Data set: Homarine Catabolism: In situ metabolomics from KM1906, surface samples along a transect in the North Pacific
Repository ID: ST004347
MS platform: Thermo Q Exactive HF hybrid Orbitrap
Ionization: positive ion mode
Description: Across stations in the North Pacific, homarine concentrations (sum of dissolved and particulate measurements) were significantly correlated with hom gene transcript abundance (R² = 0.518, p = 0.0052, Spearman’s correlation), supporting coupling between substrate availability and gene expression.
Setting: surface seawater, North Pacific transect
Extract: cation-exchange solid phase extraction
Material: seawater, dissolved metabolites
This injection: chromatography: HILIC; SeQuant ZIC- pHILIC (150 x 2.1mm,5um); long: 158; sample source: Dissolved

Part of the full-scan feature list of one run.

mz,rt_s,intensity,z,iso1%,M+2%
136.039,512,1.7e4,-,-,-
111.056,513,5.7e4,-,-,-
110.072,513,5.3e4,-,-,-
120.056,513,5.2e4,-,-,-
85.051,513,4.7e4,-,-,-
123.055,513,3.8e4,-,-,-
227.266,513,2.6e4,-,-,-
217.118,513,2.4e4,-,-,-
146.117,513,2.3e4,-,-,-
144.081,513,2.1e4,-,-,-
556.842,513,2.1e4,-,-,-
97.051,513,2.1e4,-,-,-
230.065,513,2.0e4,-,-,-
230.175,513,1.9e4,-,-,-
402.884,513,1.9e4,-,-,-
128.071,513,1.8e4,-,-,-
343.154,513,1.8e4,-,-,-
198.149,513,1.7e4,-,-,-
95.050,513,9.6e4,-,-,-
96.056,513,6.5e4,-,-,-
127.087,513,3.5e4,-,-,-
322.910,513,3.1e4,-,-,-
536.165,513,2.6e4,-,-,-
108.045,513,2.5e4,-,-,-
105.070,513,2.1e4,-,-,-
188.128,513,1.9e4,-,-,-
142.086,513,1.9e4,-,-,-
81.135,513,1.9e4,-,-,-
169.061,513,1.8e4,-,-,-
210.930,513,1.7e4,-,-,-
73.040,513,1.6e4,-,-,-
92.071,513,1.6e4,-,-,-
144.102,513,1.6e4,-,-,-
236.149,514,7.6e4,-,-,-
122.031,514,3.1e4,-,-,-
401.887,514,3.0e4,-,-,-
116.127,514,2.7e4,-,-,-
153.077,514,1.7e4,-,-,-
357.098,514,1.6e4,-,-,-
84.056,515,3.1e4,-,-,-
120.066,515,3.1e4,-,-,-
155.118,515,2.5e4,-,-,-
179.085,515,2.0e4,-,-,-
176.039,515,1.9e4,-,-,-
158.096,515,1.8e4,-,-,-
141.983,515,1.8e4,-,-,-
134.096,515,1.7e4,-,-,-
71.069,515,1.7e4,-,-,-
279.903,515,1.6e4,-,-,-
149.117,516,2.3e4,-,-,-
106.065,516,2.1e4,-,-,-
189.123,516,2.0e4,-,-,-
115.050,516,1.9e4,-,-,-
180.102,517,8.5e4,-,-,-
144.927,517,3.6e4,-,-,-
147.047,517,2.5e4,-,-,-
230.916,517,2.4e4,-,-,-
204.114,517,2.1e4,-,-,-
473.897,517,1.9e4,-,-,-
133.105,517,1.9e4,-,-,-
170.154,517,1.7e4,-,-,-
154.086,517,1.6e4,-,-,-
165.058,518,1.0e5,-,-,-
125.130,518,9.2e4,-,-,-
143.154,518,6.6e4,-,-,-
170.100,518,5.9e4,-,-,-
79.125,518,3.2e4,-,-,-
129.102,518,2.8e4,-,-,-
416.847,518,2.8e4,-,-,-
156.149,518,2.4e4,-,-,-
209.153,518,1.6e4,-,-,-
93.045,519,3.4e4,-,-,-
240.918,519,2.7e4,-,-,-
396.395,519,2.0e4,-,-,-
136.062,519,2.0e4,-,-,-
376.117,519,1.9e4,-,-,-
98.090,519,1.9e4,-,-,-
475.894,519,1.8e4,-,-,-
335.978,520,3.8e4,-,-,-
168.946,520,2.4e4,-,-,-
173.092,520,2.3e4,-,-,-
70.041,520,1.8e4,-,-,-
680.480,520,1.7e4,-,-,-
188.027,520,1.6e4,-,-,-
112.095,521,3.6e4,-,-,-
193.002,521,3.3e4,-,-,-
212.033,521,3.0e4,-,-,-
239.128,521,2.8e4,-,-,-
183.160,521,2.7e4,-,-,-
436.342,521,2.3e4,-,-,-
343.154,521,2.0e4,-,-,-
229.199,521,1.8e4,-,-,-
231.040,521,1.7e4,-,-,-
179.064,521,1.6e4,-,-,-
166.086,522,3.6e4,-,-,-
122.060,522,2.3e4,-,-,-
340.348,522,2.0e4,-,-,-
117.102,522,1.9e4,-,-,-
129.066,524,2.9e4,-,-,-
142.080,524,2.3e4,-,-,-
